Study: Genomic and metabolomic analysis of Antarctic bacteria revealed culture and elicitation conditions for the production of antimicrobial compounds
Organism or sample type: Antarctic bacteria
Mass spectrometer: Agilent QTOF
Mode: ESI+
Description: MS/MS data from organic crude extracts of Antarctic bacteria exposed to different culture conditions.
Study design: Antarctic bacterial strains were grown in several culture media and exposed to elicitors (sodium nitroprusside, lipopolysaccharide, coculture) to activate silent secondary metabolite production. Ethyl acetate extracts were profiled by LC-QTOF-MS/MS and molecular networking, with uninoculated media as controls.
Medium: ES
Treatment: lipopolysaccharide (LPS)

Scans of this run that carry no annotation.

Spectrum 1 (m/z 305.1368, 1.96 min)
strong (>30%): 53.032 77.030 79.045 91.044 103.043 115.041 116.047 117.055 128.048
medium (5-30%): 55.047 65.031 67.046 69.024 93.059 105.057 106.060 129.059 141.056

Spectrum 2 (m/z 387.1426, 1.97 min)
strong (>30%): 65.031 77.028 79.045 91.042 105.057
medium (5-30%): 55.013 71.039 93.060 103.040 106.062 109.016 109.051 119.071 123.058 132.038 144.040 161.033 184.088

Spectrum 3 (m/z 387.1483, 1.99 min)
strong (>30%): 77.030 79.044 103.042 105.058
medium (5-30%): 65.033 78.033 80.046 91.042 92.047 106.062
weak (<5%): 107.036

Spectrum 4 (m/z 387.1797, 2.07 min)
strong (>30%): 77.051 79.067 105.088
medium (5-30%): 91.068 103.070 106.091

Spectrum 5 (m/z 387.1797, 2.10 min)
strong (>30%): 77.051 79.068 105.088
medium (5-30%): 91.069 103.073 106.091

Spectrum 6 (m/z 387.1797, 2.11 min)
strong (>30%): 77.029 79.045 105.058
medium (5-30%): 91.042 103.043 106.061
weak (<5%): 51.017 65.031 78.031

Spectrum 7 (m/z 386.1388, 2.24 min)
strong (>30%): 72.042 93.066 100.075 106.070 120.076 213.075
medium (5-30%): 70.028 79.053 105.067 121.061 131.068 152.056 184.106 185.073 185.122 341.214 354.205 355.196

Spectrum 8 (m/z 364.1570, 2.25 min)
strong (>30%): 65.038 67.053 72.042
medium (5-30%): 68.054 95.047 107.072
weak (<5%): 83.012

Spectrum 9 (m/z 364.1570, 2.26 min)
strong (>30%): 65.038 67.053
medium (5-30%): 66.040 68.056 72.044 95.049 120.075 145.060 165.066
weak (<5%): 55.017 129.065 169.062

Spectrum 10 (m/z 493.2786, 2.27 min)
strong (>30%): 72.073 120.067
medium (5-30%): 55.048 73.074 103.043 121.071

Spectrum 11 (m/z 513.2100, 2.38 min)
strong (>30%): 67.046
medium (5-30%): 65.030 68.049 83.002 95.038 96.040 137.009 151.023 181.030

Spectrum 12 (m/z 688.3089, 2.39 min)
strong (>30%): 69.024 91.044 93.058 105.058 119.034 147.058 162.073 171.091 174.068 200.082
medium (5-30%): 121.050 134.078 159.098 172.064 184.057 188.088 198.068 214.097

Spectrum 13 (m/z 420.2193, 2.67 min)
strong (>30%): 57.069 65.038 67.054
medium (5-30%): 58.073 68.056 105.066 130.153 142.070
weak (<5%): 206.089

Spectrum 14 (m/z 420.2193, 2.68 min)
strong (>30%): 57.070 67.054
medium (5-30%): 65.036 95.049 115.056 131.045 144.076 157.085 158.093 171.106 181.030 198.090 210.119 222.123
weak (<5%): 56.019 68.056 173.123 185.117

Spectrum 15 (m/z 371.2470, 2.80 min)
strong (>30%): 339.184 340.186
medium (5-30%): 157.086 158.094 182.093 184.109 325.165

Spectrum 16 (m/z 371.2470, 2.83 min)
strong (>30%): 339.186
medium (5-30%): 156.078 157.086 158.093 182.096 184.110 325.167 340.186 341.191
weak (<5%): 185.109 355.202

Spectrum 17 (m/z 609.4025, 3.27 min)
strong (>30%): 210.113 211.121
medium (5-30%): 118.070 168.078 169.084 183.090 184.100 195.089 196.094 212.126 253.170
weak (<5%): 194.091
